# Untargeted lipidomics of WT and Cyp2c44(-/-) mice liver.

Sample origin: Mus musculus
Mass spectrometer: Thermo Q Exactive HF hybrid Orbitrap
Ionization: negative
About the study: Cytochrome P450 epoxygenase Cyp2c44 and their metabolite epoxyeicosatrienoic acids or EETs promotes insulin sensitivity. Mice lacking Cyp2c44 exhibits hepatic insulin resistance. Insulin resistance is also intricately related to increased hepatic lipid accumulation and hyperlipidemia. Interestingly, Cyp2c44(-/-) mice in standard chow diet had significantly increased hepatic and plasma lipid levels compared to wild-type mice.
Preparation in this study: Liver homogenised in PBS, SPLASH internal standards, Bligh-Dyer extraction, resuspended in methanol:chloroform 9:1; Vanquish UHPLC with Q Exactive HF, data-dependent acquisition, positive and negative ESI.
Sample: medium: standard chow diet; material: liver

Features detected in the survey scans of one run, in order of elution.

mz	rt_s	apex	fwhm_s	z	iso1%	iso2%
394.1460	230	3.9e5	8	-	-	-
409.2967	230	2.7e5	11	1	26	-
440.1514	230	1.8e5	12	-	-	-
331.2048	230	1.7e5	11	-	-	-
241.1812	230	1.4e5	8	-	-	-
430.1227	230	8.5e4	8	-	-	-
500.2093	231	1.5e5	7	-	-	-
485.3279	231	1.2e5	6	-	-	-
578.2892	231	1.1e5	7	-	-	-
555.2731	232	2.5e5	7	1	34	-
379.2052	232	2.4e5	7	1	27	41
355.2861	233	5.7e5	11	1	27	-
419.1544	233	1.9e5	5	-	-	-
355.2045	233	1.8e5	6	-	-	-
411.2161	233	1.5e5	15	-	-	-
418.1463	233	1.5e5	5	-	-	-
457.2220	233	1.2e5	11	-	-	-
325.2179	233	1.1e5	12	-	-	-
639.4637	233	9.4e4	8	1	47	-
301.2180	234	1.6e5	8	-	-	-
353.2007	234	1.5e5	7	-	-	-
387.2161	234	1.5e5	7	-	-	-
481.2369	234	1.1e5	7	-	-	-
552.2732	234	1.0e5	7	-	-	-
663.4634	234	9.3e4	6	-	-	-
528.2732	234	8.8e4	6	-	-	-
293.2128	235	1.2e6	8	1	21	-
311.2237	235	8.0e5	13	1	17	-
341.2337	235	3.7e5	9	1	24	-
886.5618	235	2.5e5	5	1	51	-
522.2629	235	1.1e5	8	-	-	-
862.5616	237	4.8e5	5	1	54	-
361.2392	237	4.3e5	7	1	28	-
507.2731	237	3.2e5	7	1	27	-
552.3103	237	2.2e5	7	-	-	-
277.1812	237	2.1e5	7	-	-	-
221.1549	237	2.0e5	8	-	-	-
335.2237	237	1.6e5	8	-	-	-
373.2023	237	1.2e5	6	-	-	-
301.1815	237	8.7e4	7	-	-	-
333.1567	237	8.6e4	190	-	-	-
1179.6646	238	8.4e5	6	1	67	27
680.3183	238	7.0e5	7	1	39	9
602.3024	238	3.6e5	7	1	38	36
910.5613	238	1.7e5	7	1	56	39
450.2631	238	1.4e5	7	-	-	-
726.3099	238	1.1e5	7	1	58	-
629.3204	238	1.1e5	9	-	-	-
395.2806	238	9.1e4	15	-	-	-
347.1356	238	7.9e4	100	-	-	-
742.2881	238	7.8e4	7	-	-	-
317.2128	239	8.3e5	7	1	22	-
431.1927	239	9.8e4	135	-	-	-
696.2923	239	7.8e4	6	-	-	-
748.3075	239	7.6e4	6	-	-	-
421.2270	240	1.5e5	7	-	-	-
442.1670	241	1.7e5	6	-	-	-
321.2442	242	1.3e5	8	-	-	-
621.3046	242	1.1e5	9	-	-	-
397.1690	242	1.1e5	6	-	-	-
582.2842	243	1.4e5	6	-	-	-
345.2442	245	1.1e6	15	1	28	-
353.2703	245	5.2e5	17	1	23	-
267.1968	245	2.0e5	7	-	-	-
1071.5460	245	1.8e5	6	1	74	-
299.2596	245	1.8e5	19	-	-	-
434.2376	245	1.3e5	6	-	-	-
608.2387	245	1.1e5	7	-	-	-
654.2354	245	1.1e5	7	-	-	-
638.2618	245	9.5e4	6	-	-	-
508.3096	245	9.5e4	5	1	51	-
428.3105	245	8.0e4	29	-	-	-
592.2657	246	8.7e5	8	1	27	-
249.1497	246	3.9e5	7	-	-	-
524.4999	246	3.6e5	7	-	-	-
315.1971	246	3.0e5	7	-	-	-
524.0432	246	2.0e5	7	-	-	-
624.2026	246	1.6e5	6	-	-	-
524.0680	246	1.4e5	7	-	-	-
397.2263	246	1.2e5	9	-	-	-
265.1476	246	7.9e4	10	-	-	-
521.3101	247	2.8e5	7	-	-	-
371.2808	247	1.9e5	19	-	-	-
1017.5962	247	1.8e5	5	-	-	-
571.3852	247	1.2e5	60	-	-	-
419.1541	247	1.0e5	12	-	-	-
408.2217	247	9.8e4	5	-	-	-
1067.6113	248	7.8e5	4	1	66	-
333.2081	248	9.5e4	7	-	-	-
397.2963	249	4.6e5	19	1	31	-
1091.6110	249	3.0e5	6	1	59	-
1131.6637	249	2.3e5	9	1	66	-
552.3099	249	2.3e5	7	-	-	-
427.3069	249	2.2e5	33	-	-	-
528.3093	249	2.0e5	4	-	-	-
457.3179	249	1.9e5	26	1	28	-
499.3286	249	1.4e5	16	1	31	-
469.3172	249	1.3e5	44	-	-	-
886.5613	249	1.3e5	7	1	58	-
538.2963	249	1.1e5	8	-	-	-
